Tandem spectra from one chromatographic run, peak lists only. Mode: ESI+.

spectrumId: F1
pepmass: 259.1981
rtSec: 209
peaks:
  174.0364: 100
  241.0988: 50
  191.9588: 33
  240.0384: 33
  239.0607: 27
  215.1143: 25
  243.2100: 19
  235.8230: 15
  177.1155: 14
  201.1660: 13
  193.0219: 13
  234.9283: 12
  149.1468: 12
  257.0226: 12
  241.8654: 12
  236.2725: 11
  145.0677: 11
  215.9063: 10

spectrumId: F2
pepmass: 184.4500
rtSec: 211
peaks:
  141.9112: 100
  165.1063: 38
  110.0530: 32
  159.8658: 29
  111.1084: 25
  162.9284: 18
  139.9278: 17
  142.8965: 12
  135.0531: 11
  148.0843: 11
  121.1477: 7

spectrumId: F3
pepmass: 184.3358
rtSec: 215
peaks:
  141.9068: 100
  100.0365: 52
  164.9830: 49
  159.8965: 33
  140.1460: 27
  128.0522: 24
  165.8655: 21
  124.9590: 21
  122.9901: 19
  158.9285: 13
  165.1670: 6
  155.1103: 5

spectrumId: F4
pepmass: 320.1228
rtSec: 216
peaks:
  290.0384: 100
  301.1039: 86
  283.0999: 36
  231.0562: 23
  289.0037: 21
  255.1436: 19
  284.0302: 16
  257.1398: 16
  300.0393: 15
  191.9846: 15
  267.0721: 14
  303.1086: 11
  123.0564: 11
  162.0700: 11
  253.8654: 11
  285.8341: 10
  291.0600: 10
  232.9163: 10

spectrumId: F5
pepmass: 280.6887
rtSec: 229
peaks:
  180.0333: 100
  182.0671: 13
  153.0682: 13
  181.0383: 7
  263.1349: 7
  262.0349: 5
  120.0778: 4
  168.1180: 4

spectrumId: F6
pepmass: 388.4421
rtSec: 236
peaks:
  371.1602: 100
  372.1932: 15
  370.1903: 13
  369.2361: 12
  327.9301: 7
  283.8690: 6
  264.0789: 4
  365.7771: 4
  317.0221: 4
  232.9594: 4
  324.9704: 4
  364.1273: 4

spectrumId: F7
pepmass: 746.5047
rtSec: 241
peaks:
  682.2906: 100
  683.2688: 63
  684.2897: 15
  720.2910: 14
  711.2369: 12
  654.6492: 9
  518.7100: 9
  729.1866: 9
  244.1346: 8
  570.2454: 8
  726.2308: 8
  699.0565: 8
  682.8810: 7
  709.9689: 7
  686.3344: 7
  445.7975: 7
  732.2717: 7
  631.1467: 7

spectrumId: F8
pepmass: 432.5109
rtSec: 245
peaks:
  415.1970: 100
  403.0984: 34
  416.1745: 20
  404.1564: 7

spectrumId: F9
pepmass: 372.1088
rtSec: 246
peaks:
  355.1244: 100
  327.1489: 89
  352.2396: 19
  354.1588: 14
  353.1034: 12
  311.1534: 12
  356.0076: 11
  337.0318: 11
  133.1362: 10
  259.0073: 10
  293.0663: 9
  328.0793: 9
  283.0645: 8
  249.0970: 8
  284.0660: 8
  352.8182: 7
  135.0595: 7
  360.7719: 6

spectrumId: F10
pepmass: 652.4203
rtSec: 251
peaks:
  440.1949: 100
  244.0850: 81
  441.1952: 20
  245.1198: 11
  409.2213: 9
  227.0823: 5

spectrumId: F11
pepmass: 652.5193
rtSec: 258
peaks:
  440.1843: 100
  244.0992: 79
  441.2699: 24
  607.0736: 12
  409.2447: 11
  618.9717: 9
  634.0748: 9
  437.8347: 7
  593.1176: 7
  410.2620: 7
  576.9973: 6
  504.8665: 6
  632.7675: 6
  617.0142: 6
  606.7617: 6
  606.0145: 6
  570.8418: 6
  611.5533: 5

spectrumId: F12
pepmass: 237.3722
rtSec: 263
peaks:
  118.0723: 100
  159.0913: 24
  195.0383: 22
  149.9925: 11
  217.1166: 6
  219.0221: 6
  177.0121: 5

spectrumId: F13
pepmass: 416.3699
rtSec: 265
peaks:
  399.1481: 100
  371.1583: 37
  360.0450: 31
  400.1415: 30
  397.1186: 14
  381.0814: 13
  269.9852: 12
  379.0420: 11
  361.0049: 10
  378.1196: 10
  311.0873: 9
  228.0530: 9
  302.0455: 8
  387.9659: 7
  398.1415: 7
  294.9743: 7
  154.1527: 6
  369.1615: 6

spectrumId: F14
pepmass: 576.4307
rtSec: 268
peaks:
  461.2507: 100
  326.1722: 97
  251.1178: 62
  211.1118: 32
  183.1707: 24
  462.2192: 19
  327.1658: 13
  223.1847: 11
  439.2654: 10
  212.0669: 8
  252.1017: 8
  440.2532: 7
  557.1773: 6
  330.1110: 5
  558.2450: 5
  433.2512: 4
  520.9740: 4
  234.1149: 4

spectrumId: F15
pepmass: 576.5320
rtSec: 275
peaks:
  326.1969: 100
  461.2182: 77
  251.1442: 53
  211.0892: 28
  462.2343: 18
  183.1208: 18
  559.1239: 11
  327.1584: 10
  557.1664: 8
  441.0602: 8
  252.0426: 7
  439.2690: 7
  486.9113: 7
  530.8461: 6
  392.2375: 6
  549.1725: 6
  558.1062: 6
  531.6372: 6

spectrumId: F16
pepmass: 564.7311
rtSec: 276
peaks:
  548.3352: 100
  547.2511: 61
  435.3240: 45
  322.2009: 16
  545.1464: 10
  546.1562: 7
  504.0783: 6
  503.3295: 5
  529.2437: 5
  527.0117: 4

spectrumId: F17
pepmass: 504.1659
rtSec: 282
peaks:
  487.1812: 100
  459.1855: 72
  488.1839: 25
  460.1944: 23
  205.0329: 19
  485.1939: 19
  469.2073: 11
  415.1857: 9
  444.2085: 8
  467.2083: 7
  451.1805: 7
  348.9866: 7
  251.0154: 7
  468.2739: 7
  371.1222: 6
  248.9984: 6
  487.8539: 6
  221.0749: 6

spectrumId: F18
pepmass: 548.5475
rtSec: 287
peaks:
  531.2124: 100
  503.2307: 80
  532.1959: 24
  504.2407: 16
  249.0767: 12
  205.0272: 8
  459.1987: 7
  513.1043: 7
  177.0430: 6
  221.1501: 6
  505.1691: 4
  223.1358: 4

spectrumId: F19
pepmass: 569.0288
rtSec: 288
peaks:
  230.0887: 100
  329.1652: 46
  213.1035: 22
  231.0553: 17
  549.3384: 15
  551.0797: 14
  550.1122: 13
  228.0990: 7
  453.2671: 7
  551.7111: 6
  479.1444: 6
  522.6965: 6
  543.4437: 6
  532.0338: 6
  339.2563: 6
  423.1884: 6
  330.2345: 5
  539.7079: 5

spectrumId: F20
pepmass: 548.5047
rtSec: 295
peaks:
  531.1986: 100
  503.2872: 37
  504.2556: 24
  529.0120: 22
  532.1605: 21
  487.0770: 18
  530.1476: 15
  513.2147: 14
  517.1709: 13
  530.7689: 11
  505.2351: 9
  487.9542: 9
  433.1844: 9
  525.8810: 9
  502.8795: 8
  512.2128: 8
  529.3010: 8
  478.1054: 7

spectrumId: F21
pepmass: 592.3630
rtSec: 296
peaks:
  575.2001: 100
  547.1909: 68
  576.1373: 21
  548.2493: 16
  205.0924: 14
  531.2078: 13
  557.0459: 10
  492.2298: 9
  573.0115: 9
  528.9897: 9
  309.0831: 7
  476.2100: 7
  249.1440: 7
  501.7752: 7
  470.4044: 7
  574.2162: 6
  397.1792: 6
  220.9034: 6

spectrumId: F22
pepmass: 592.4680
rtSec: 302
peaks:
  295.1351: 100
  575.1576: 21
  296.1364: 18
  492.6768: 15
  573.0697: 15
  547.1975: 14
  492.2074: 14
  557.2612: 7
  576.0762: 7
  573.9341: 6
  532.2178: 6
  205.0199: 6
  574.2220: 6
  320.0848: 5

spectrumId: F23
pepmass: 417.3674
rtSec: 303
peaks:
  224.8571: 100
  226.8284: 45
  399.1171: 26
  360.0777: 20
  242.8528: 20
  189.8654: 12
  398.3011: 11
  399.2914: 9
  244.7955: 9
  401.0850: 8
  407.2576: 8
  400.1425: 7
  371.1062: 7
  223.7974: 7
  229.9157: 6
  237.1325: 6
  243.9449: 6
  361.0867: 6

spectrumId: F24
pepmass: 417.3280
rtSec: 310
peaks:
  399.1633: 100
  360.0193: 87
  400.1744: 79
  224.8304: 66
  226.8384: 31
  372.0951: 23
  242.8081: 21
  316.0821: 20
  397.9196: 19
  371.0393: 18
  401.1883: 18
  381.2406: 14
  382.2689: 14
  361.1851: 14
  270.0336: 14
  329.0844: 13
  283.1334: 13
  233.0849: 13

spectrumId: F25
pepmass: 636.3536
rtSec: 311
peaks:
  619.1443: 100
  618.1375: 95
  481.1236: 79
  617.0208: 75
  488.1486: 60
  591.2733: 54
  376.2199: 36
  618.8702: 36
  572.8821: 31
  619.3557: 29
  537.5979: 28
  541.0068: 28
  590.9010: 27
  542.6747: 26
  574.6465: 24
  589.5961: 23
  459.2415: 22
  347.1152: 21

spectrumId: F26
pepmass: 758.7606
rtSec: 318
peaks:
  588.2101: 100
  344.1413: 28
  589.1787: 20
  713.8578: 7
  738.7611: 6
  744.4609: 5
  345.1963: 4
  645.2305: 4
  740.9423: 4
  711.7024: 4
  415.1391: 4
  719.9076: 4
  731.2879: 4
  741.2401: 4
  712.8056: 4

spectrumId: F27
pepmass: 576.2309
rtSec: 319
peaks:
  503.2651: 100
  558.1207: 79
  461.2700: 56
  559.1636: 47
  529.0624: 45
  556.9608: 44
  518.6649: 42
  531.2460: 33
  557.2184: 32
  326.1716: 30
  558.4155: 30
  515.2179: 29
  205.0387: 25
  518.0355: 24
  504.1171: 24
  530.0431: 23
  251.1216: 20
  530.9829: 20

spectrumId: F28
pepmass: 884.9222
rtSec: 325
peaks:
  396.3165: 100
  412.2789: 73
  738.3962: 71
  397.2922: 46
  704.3465: 41
  866.4321: 38
  739.3788: 28
  867.4706: 27
  720.3286: 25
  368.3341: 21
  430.3231: 19
  413.3300: 19
  705.3423: 13
  722.3657: 12
  414.2994: 12
  286.2131: 11
  380.3695: 9
  692.3268: 7

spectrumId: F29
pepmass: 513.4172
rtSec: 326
peaks:
  245.0495: 100
  373.1284: 44
  414.1423: 41
  414.6670: 19
  495.2217: 19
  355.0934: 12
  497.1562: 9
  496.3042: 9
  494.0509: 9
  171.1115: 8
  485.1657: 8
  455.2299: 7
  468.1152: 7
  374.1696: 7
  486.1103: 6
  476.7505: 6
  494.6881: 6
  412.2327: 6

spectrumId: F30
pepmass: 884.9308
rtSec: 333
peaks:
  396.3261: 100
  866.4711: 100
  412.3022: 72
  867.4667: 55
  738.3941: 53
  704.4265: 48
  397.2905: 29
  720.3912: 23
  368.3401: 19
  739.3889: 18
  705.3701: 17
  430.3250: 16
  722.3579: 15
  413.3644: 15
  414.3208: 13
  369.3270: 12
  846.1667: 9
  721.3584: 9

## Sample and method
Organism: Fungi
Acquired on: amaZon X
Preparation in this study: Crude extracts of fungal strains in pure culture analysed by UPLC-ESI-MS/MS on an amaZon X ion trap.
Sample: material: crude extract of pure fungal culture; method: UPLC-ESI-MS/MS, amaZon X; setting: root endosphere isolate
Project: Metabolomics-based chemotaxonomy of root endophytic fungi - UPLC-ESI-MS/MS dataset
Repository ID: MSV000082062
